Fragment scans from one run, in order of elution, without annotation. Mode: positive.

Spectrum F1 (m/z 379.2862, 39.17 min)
m/z	intensidad
95.0824	144
101.0981	144
119.0796	154
123.0375	474
131.0803	154
133.1051	144
145.0763	204
147.1216	140
149.0598	147
151.0791	147
163.1094	140
173.1402	197
174.1490	130
175.1502	147
179.0080	174
184.0823	217
227.1931	134
235.2018	130
265.1095	147
267.1206	137
270.2267	124
287.1338	160
292.1897	147
315.2685	150
320.2521	154
333.2386	274
345.2867	137
347.2549	277
348.3083	137
360.2545	127
363.3218	157
377.2180	150
377.2611	127
377.2832	167
377.3123	378
379.2828	999

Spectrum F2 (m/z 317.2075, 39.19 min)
m/z	intensidad
105.1444	240
138.0480	218
157.9800	153
158.1375	344
175.1450	142
177.0845	213
180.0418	235
227.1182	262
249.2221	142
255.2570	164
265.2974	235
271.2443	153
273.1897	268
276.1589	246
282.2390	257
285.1393	136
299.1648	186
300.1423	213
314.9333	229
315.0356	60
315.0674	180
315.1592	202
315.2285	153
315.2722	197
317.2044	999

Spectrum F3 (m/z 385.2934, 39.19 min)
m/z	intensidad
99.0810	154
133.1075	174
135.1177	178
149.1351	138
161.1246	125
165.1781	186
166.0763	194
176.1596	129
190.1641	182
215.1207	146
215.1848	186
234.0476	174
253.0982	138
257.2209	150
277.1247	190
278.2479	142
291.1270	166
304.6998	121
305.2624	142
305.8080	186
306.2846	206
311.3092	150
314.8063	129
317.1970	315
317.2112	174
319.2140	129
324.2877	194
342.1864	133
346.1039	138
362.7574	226
365.1802	324
366.3223	182
366.3489	146
368.3345	174
383.2596	230
385.2962	999

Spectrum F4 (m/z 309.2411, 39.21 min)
m/z	intensidad
95.0864	649
108.0782	682
113.9353	400
122.1478	883
137.0942	999
144.1033	949
153.0039	799
156.9595	799
183.1151	400
185.1117	716
189.0088	549
199.1830	732
222.1237	766
224.1137	649
234.1541	699
245.2359	516
249.8881	666
263.1836	766
263.2319	450
273.2522	666
277.2174	549
279.1775	799
283.3392	383
289.2200	433
289.2843	283
291.2017	566
292.2571	616
295.1989	666
303.1677	566
306.3021	583
307.2285	350
307.2982	433

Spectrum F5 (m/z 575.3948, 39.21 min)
m/z	intensidad
162.0523	351
164.0046	381
167.9754	366
185.1496	374
237.1179	481
247.1485	328
255.0570	359
264.3105	336
267.1240	320
275.1257	320
301.2423	336
306.2742	343
320.1135	336
359.2741	404
399.8903	320
413.2531	328
419.3264	359
489.4088	343
506.3121	328
533.3541	366
541.3359	328
554.5078	320
557.3686	519
559.3363	343
560.3273	359
560.4514	389
564.3109	336
565.4240	366
573.2668	435
573.4237	999

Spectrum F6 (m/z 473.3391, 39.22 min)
m/z	intensidad
59.9790	252
145.1003	209
163.1527	228
173.1011	286
183.8046	233
199.1577	247
216.1193	213
216.2625	247
218.1235	242
230.1520	228
239.0139	213
247.1766	204
261.2098	218
275.7131	228
300.0528	242
326.2870	213
329.3485	247
331.9106	247
344.1777	956
344.2273	247
345.1711	228
345.1930	369
346.2556	238
377.7745	247
402.2876	233
421.3444	233
447.2109	218
455.2867	218
456.2766	999
457.2789	601
458.2712	267
463.3455	271
471.2509	291
471.3188	727
471.3506	776
473.3437	902

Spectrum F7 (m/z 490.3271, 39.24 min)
m/z	intensidad
85.0931	140
105.0731	135
111.0860	160
119.9448	163
120.9683	152
141.9986	146
148.0784	149
173.0541	155
176.9919	200
191.1086	123
191.1279	166
217.1085	120
219.1819	140
224.1912	120
236.0201	123
249.1532	120
269.1441	160
399.2267	140
414.0176	126
427.2599	407
429.2804	183
430.2784	126
445.2117	149
445.2675	404
445.3307	129
446.2786	240
447.2790	152
448.2987	180
453.3236	129
469.2969	129
472.2998	132
473.3202	123
487.3054	206
487.3522	280
488.3134	999
488.4174	160

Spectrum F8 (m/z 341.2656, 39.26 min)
m/z	intensidad
95.0883	322
115.0544	395
125.0947	266
147.1120	290
150.1056	379
154.1214	322
161.1902	81
172.0875	322
205.1140	210
208.2184	379
212.1041	330
228.0962	370
240.7570	443
244.0913	459
245.1923	282
255.1236	290
257.2655	346
273.2555	258
281.2511	395
289.2842	210
297.0979	354
299.2748	435
305.2415	218
314.7357	177
320.2700	226
322.2837	250
322.3122	258
325.2426	395
339.1821	660
339.2543	999
339.3198	338

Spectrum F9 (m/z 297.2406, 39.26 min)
m/z	intensidad
90.0496	126
110.0989	149
114.8967	131
151.1085	154
163.9079	121
168.1042	177
175.1450	205
187.1489	224
221.2296	215
237.1301	168
245.0273	187
254.1210	159
268.1454	191
278.2579	261
280.2715	112
282.1388	89
293.3228	159
293.7759	149
295.2390	420
295.2842	201
297.2407	999

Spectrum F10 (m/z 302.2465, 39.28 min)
m/z	intensidad
66.9217	187
91.0568	150
107.0800	157
147.1169	165
151.0303	168
156.0913	127
173.1377	176
173.1665	123
177.1613	112
183.1124	112
186.1140	150
193.1923	116
212.2350	168
213.2263	131
221.1616	138
241.2726	292
242.2433	157
259.1795	240
269.2438	105
271.2280	71
271.2509	75
282.2658	165
287.1609	131
290.1236	120
299.9047	82
300.2009	157
302.2423	999

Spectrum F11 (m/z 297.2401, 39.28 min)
m/z	intensidad
95.0844	144
105.0710	169
127.9688	122
137.0919	175
140.8446	72
140.8611	47
145.8366	125
164.1091	140
167.1954	112
183.0129	106
213.0782	137
247.0609	109
257.1285	159
263.2451	94
279.2074	106
281.2178	100
281.2511	156
295.2264	100
295.2603	194
297.2386	999

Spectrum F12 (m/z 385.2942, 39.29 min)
m/z	intensidad
101.0961	258
106.9299	213
109.0997	213
121.0645	253
151.1501	225
185.0576	196
199.0960	196
203.8374	387
211.1438	202
212.1505	236
228.1413	219
229.1576	225
236.2399	225
240.1958	219
242.1505	208
264.2847	191
267.1727	230
291.1067	258
296.2828	326
298.1992	264
315.0675	208
317.2030	264
317.2560	213
318.2130	213
324.2806	247
341.3080	247
365.3221	258
366.3013	213
368.3269	230
370.2260	258
380.8532	202
381.1948	253
383.2672	713
383.3117	258
383.3428	393
385.2934	999

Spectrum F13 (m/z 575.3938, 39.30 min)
m/z	intensidad
104.1114	24
137.0107	23
165.0532	23
174.0891	44
202.1171	26
217.1968	23
218.1489	34
219.2117	24
224.9961	27
228.1387	24
253.2316	25
263.0647	25
283.1691	26
292.2686	24
395.2642	24
409.1693	26
432.2267	27
445.4080	28
446.3879	24
447.0183	23
454.2617	25
472.2227	26
504.1811	28
509.4050	30
515.5358	26
539.7881	25
540.2456	25
542.4709	24
555.5113	25
557.2983	27
571.7120	29
572.4124	27
573.3654	28
573.4302	59
573.4841	37
575.3954	999

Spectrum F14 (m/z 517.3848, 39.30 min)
m/z	intensidad
137.0593	110
137.1573	34
148.1197	40
163.1149	34
200.0739	34
210.1312	33
233.1546	37
240.1378	38
288.2340	47
316.2572	49
319.2289	33
321.3248	48
339.1483	39
357.2161	37
372.3033	52
375.2326	34
381.8675	46
385.2086	36
389.3409	93
389.4232	37
477.9393	39
479.3130	93
479.3847	38
481.3709	45
482.2875	33
488.1524	42
490.5056	43
491.3604	40
497.4662	41
498.3536	51
500.3643	33
514.3521	88
514.8362	38
515.3410	95
515.3787	54
517.3832	999

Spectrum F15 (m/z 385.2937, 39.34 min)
m/z	intensidad
107.0905	242
111.0777	254
124.0762	321
149.1354	206
154.0858	212
173.0072	212
203.0464	357
215.1502	248
219.2057	260
241.0568	279
247.2457	248
252.2704	212
263.2420	248
264.2620	254
266.2671	272
279.2144	327
295.2813	279
296.7763	315
309.2223	248
317.2175	266
318.1993	206
323.3131	218
324.2874	260
324.3194	266
325.2933	200
338.0249	248
343.6525	266
347.3263	212
357.2949	285
368.3323	279
376.7477	224
382.2754	224
383.2714	339
383.3258	248
385.2942	999

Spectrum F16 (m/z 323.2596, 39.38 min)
m/z	intensidad
105.0669	198
111.1153	220
113.1069	186
121.1030	293
133.0937	215
134.1049	231
134.9837	186
135.1249	282
147.1192	231
149.1338	271
163.1526	271
172.1058	243
173.0906	254
176.1491	209
191.1718	192
219.1848	248
224.1136	248
239.0877	192
241.2941	209
245.2270	277
250.1113	198
254.1210	339
255.2570	192
281.2344	378
281.2578	203
282.2657	265
287.2721	220
291.2423	226
305.1477	248
305.2120	220
305.2428	310
307.2493	231
320.2842	203
321.1210	265
321.2390	237
323.2581	999

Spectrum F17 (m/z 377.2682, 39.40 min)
m/z	intensidad
129.0621	148
131.0872	180
143.0786	141
145.1027	115
153.1219	133
171.0691	137
177.1242	148
195.1290	144
233.1115	141
242.1597	133
250.1283	148
253.0443	123
258.2424	108
261.1808	224
264.2717	123
306.1802	155
308.1596	148
334.1675	115
347.7556	90
348.2082	173
361.2066	123
361.2781	126
362.4279	123
371.3860	76
373.0203	137
374.3079	126
375.1872	162
375.2374	379
375.3203	144
377.2634	999

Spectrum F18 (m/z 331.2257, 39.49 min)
m/z	intensidad
107.9398	35
126.0238	31
137.0500	27
169.1500	30
204.8408	34
210.1856	23
228.9122	37
232.1381	20
266.2473	31
270.0144	43
280.9311	22
285.9694	20
290.0762	34
298.2198	38
301.2285	29
308.2191	31
315.1840	22
316.1979	37
321.7271	47
328.9648	26
329.1781	29
329.2347	30
329.2404	30
329.2540	43
331.2251	999

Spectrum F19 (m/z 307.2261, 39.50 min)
m/z	intensidad
103.8577	125
109.0312	91
110.0760	79
135.1131	131
158.9688	148
169.0595	119
177.1269	108
179.1399	272
183.0909	79
195.1735	91
199.1437	150
212.2547	196
227.1423	82
232.8992	159
245.2235	111
247.1610	62
277.2098	267
277.2417	125
289.2065	85
289.2708	108
290.2083	88
292.2511	116
304.1413	131
304.2944	88
304.7450	62
305.1623	227
305.2195	142
305.2450	446
305.3010	281
305.6908	111
307.2224	999

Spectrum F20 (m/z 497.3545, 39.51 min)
m/z	intensidad
127.1155	227
127.1469	236
139.0800	209
151.1104	209
165.1219	236
202.1221	390
203.1311	277
218.1141	200
229.0462	241
231.1032	204
255.9501	263
289.2505	209
293.2752	200
337.0235	213
344.1794	204
346.1558	209
372.2220	268
377.2568	213
395.2555	223
397.0325	213
397.2659	304
420.3572	204
439.3321	204
445.3737	223
458.3682	223
484.3018	291
484.3456	200
485.3361	418
485.3789	218
490.1833	200
494.3450	309
494.5160	213
494.5719	213
495.3420	999
495.5445	204
497.3534	613

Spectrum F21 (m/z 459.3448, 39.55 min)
m/z	intensidad
82.8681	204
96.1303	182
99.0433	182
100.0252	217
117.1519	200
119.0838	195
185.1358	230
188.1184	182
201.1633	326
203.1791	274
215.1030	213
215.1847	187
217.1639	209
218.1584	182
228.1801	178
228.2161	182
230.0280	243
235.1377	209
267.2180	217
280.2679	200
284.0087	187
285.0988	182
285.1223	178
299.2245	221
309.1096	191
324.2425	261
329.2602	209
350.2293	187
368.1510	182
371.1904	191
439.3428	308
444.3807	213
456.3436	287
457.2375	200
457.3303	890
459.3402	999

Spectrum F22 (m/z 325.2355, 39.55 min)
m/z	intensidad
107.0820	103
121.1060	91
125.0924	83
156.1458	149
157.0291	91
181.1158	101
183.9068	93
189.1480	134
194.9705	76
197.0808	106
203.2159	108
219.1581	73
240.8000	96
261.2674	93
263.2252	96
270.1644	134
274.2093	86
278.2046	93
284.1729	40
288.0306	83
292.1386	139
292.2983	103
308.2676	88
321.6804	66
323.1228	91
323.1992	275
323.2563	98
325.2375	999

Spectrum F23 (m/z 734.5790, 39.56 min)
m/z	intensidad
184.0716	329
185.1358	87
202.2335	95
215.0913	110
229.1393	95
254.1334	91
264.2756	117
265.2548	186
272.1454	87
282.2769	240
283.2829	138
284.1528	119
300.2867	121
301.2960	166
331.2401	218
358.3208	99
377.2695	154
385.2777	99
406.2532	91
433.3008	99
502.3506	112
503.3539	100
536.5333	184
554.5011	259
555.5140	173
572.5240	999
573.5213	402
573.6162	89
574.5274	130
591.6114	87
634.3767	93
682.5092	91
730.5220	93
731.4564	113
731.5607	136
732.5576	121

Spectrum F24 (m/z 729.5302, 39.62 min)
m/z	intensidad
124.0894	237
164.0125	151
167.1519	223
219.1350	158
270.2696	190
282.2791	302
310.3000	169
326.3125	162
329.1743	205
331.2701	176
353.2299	216
355.2429	172
363.2466	165
405.2127	165
409.2253	248
445.2079	162
449.2869	172
469.3145	158
554.5112	385
572.5294	550
573.5121	155
577.3356	162
584.4620	198
591.5630	241
591.5711	172
597.6203	172
685.4452	270
699.4875	172
725.4186	320
725.4985	244
725.6545	183
726.4979	385
726.5615	234
727.5075	862
727.5550	467
729.5295	999

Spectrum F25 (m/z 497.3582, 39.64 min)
m/z	intensidad
121.1128	196
141.0903	196
142.0722	219
159.1546	232
161.0542	321
164.0889	272
165.0889	227
165.1579	277
165.9843	227
189.7752	227
198.0875	227
204.1006	223
210.0735	210
218.1133	370
223.1357	205
242.1137	205
249.1892	259
252.1378	205
266.7410	299
267.1968	259
316.2691	232
335.2668	196
353.2621	236
372.2219	205
388.2232	196
451.4053	196
477.3611	214
477.4115	263
478.4087	196
482.2878	370
482.3239	205
484.3068	339
490.1575	214
493.9906	250
495.3504	999
497.3573	651

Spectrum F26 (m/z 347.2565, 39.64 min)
m/z	intensidad
180.1115	271
201.0904	410
210.1196	349
232.0112	449
251.2324	356
263.1355	349
274.9414	124
282.1727	46
290.1477	46
290.1850	287
290.3340	155
304.6691	124
315.0926	287
316.1595	225
316.2266	225
330.2142	333
331.2520	217
345.1564	387
345.2273	364
345.3354	225
347.2537	999

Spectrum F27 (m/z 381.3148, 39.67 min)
m/z	intensidad
86.0588	576
95.0855	717
109.0147	500
119.0927	615
120.0015	742
121.1025	525
123.0409	615
137.0646	576
140.1164	525
149.1498	691
155.0102	538
163.1553	640
164.1499	756
173.1261	525
177.1244	551
177.1620	999
187.9879	576
201.1636	691
201.1833	525
203.1880	500
214.1275	730
219.1719	563
241.2017	627
262.1525	589
264.7182	512
273.2261	512
299.2372	551
306.1039	538
312.2504	551
320.0639	640
361.3166	679
362.2972	589
363.3049	666
364.3045	768
379.2666	691
379.3121	653

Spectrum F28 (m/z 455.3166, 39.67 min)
m/z	intensidad
100.8504	230
109.0985	338
133.0823	281
148.0833	244
148.1196	211
158.1077	206
165.0964	206
189.1631	202
191.1816	872
193.1123	202
201.1589	333
202.1276	216
203.1844	380
207.1697	206
217.1467	258
225.1629	206
231.1063	267
231.2048	244
235.1564	202
249.1878	216
296.8583	225
319.1548	211
339.1992	239
355.2758	347
356.2580	230
365.1830	267
394.3154	216
421.3475	328
439.2782	235
439.3641	413
440.3679	342
440.4375	211
453.2163	211
453.3074	333
453.3384	206
455.3098	999

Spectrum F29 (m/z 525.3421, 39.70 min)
m/z	intensidad
116.0784	159
122.0928	134
179.1492	134
187.0184	114
201.0253	139
204.1328	134
218.1615	142
221.1379	120
227.0583	111
232.1442	131
243.2130	111
249.0935	161
326.2376	128
344.2346	156
353.2391	142
371.2367	125
400.2283	122
406.3297	153
410.3438	136
420.3898	131
431.6638	156
435.2654	125
450.1761	131
459.0666	114
463.2983	131
468.3280	147
479.2173	139
510.3334	145
514.3300	136
522.3469	206
523.2166	159
523.3455	136
523.3623	273
523.4684	181
523.5980	184
525.3395	999

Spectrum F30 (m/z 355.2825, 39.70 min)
m/z	intensidad
109.1060	237
161.1019	289
167.1903	142
176.0963	213
191.0838	223
208.1782	114
221.1497	199
231.1757	199
244.7473	28
260.7890	62
263.1448	166
281.1778	28
310.2121	161
314.2809	227
319.2638	199
320.3020	213
321.1923	175
321.2814	161
323.2590	194
341.1904	147
353.1569	99
353.2645	317
353.3214	166
355.2787	999

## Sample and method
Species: Mus musculus
MS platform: maXis
Material: feces
Data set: Autism MIA mouse model 20140808
